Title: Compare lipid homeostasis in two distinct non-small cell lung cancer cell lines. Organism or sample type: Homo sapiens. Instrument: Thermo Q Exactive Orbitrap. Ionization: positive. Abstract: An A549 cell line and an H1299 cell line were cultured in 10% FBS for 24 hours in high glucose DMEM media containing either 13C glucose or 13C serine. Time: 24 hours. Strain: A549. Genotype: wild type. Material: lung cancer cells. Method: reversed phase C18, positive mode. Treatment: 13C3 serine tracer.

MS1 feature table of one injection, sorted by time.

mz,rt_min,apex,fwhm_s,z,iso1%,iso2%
684.534,12.46,6.3e5,5,-,-,-
863.681,12.46,5.4e5,8,-,-,-
1537.132,12.46,4.9e5,5,-,-,-
1560.125,12.46,4.8e5,7,-,-,-
1493.081,12.46,4.3e5,6,-,-,-
284.294,12.46,3.3e5,12,-,-,-
849.773,12.46,3.3e5,10,-,-,-
256.263,12.46,2.1e5,9,-,-,-
661.391,12.47,1.8e6,7,1,52,29
364.261,12.47,1.6e6,7,1,24,-
686.628,12.47,1.3e6,297,-,-,-
802.573,12.47,1.2e6,7,1,41,-
797.654,12.47,1.1e6,6,1,56,-
480.308,12.47,1.1e6,6,1,29,-
805.581,12.47,9.5e5,6,-,-,-
848.574,12.47,9.4e5,6,1,52,-
828.510,12.47,8.0e5,6,1,64,-
533.528,12.47,7.0e5,13,1,44,-
881.559,12.47,4.8e5,15,-,-,-
1476.075,12.47,4.5e5,3,-,-,-
441.297,12.47,3.8e5,15,-,-,-
266.284,12.47,3.7e5,5,-,-,-
865.689,12.47,3.0e5,4,-,-,-
821.628,12.49,1.4e6,7,-,-,-
675.407,12.49,1.0e6,5,1,52,-
804.550,12.49,6.2e5,16,-,-,-
715.400,12.49,5.6e5,6,-,-,-
804.466,12.49,5.5e5,6,1,63,-
641.478,12.49,2.9e5,10,-,-,-
331.248,12.49,2.8e5,10,-,-,-
804.584,12.50,5.4e5,11,-,-,-
1455.097,12.50,4.7e5,7,-,-,-
789.546,12.50,4.5e5,5,-,-,-
844.580,12.50,4.1e5,4,-,-,-
815.553,12.51,2.9e6,29,-,-,-
780.549,12.51,2.8e6,7,1,45,-
794.649,12.51,1.9e6,7,1,51,-
794.721,12.51,1.4e6,16,1,49,20
805.653,12.51,8.6e5,7,-,-,-
952.814,12.51,6.0e5,21,-,-,-
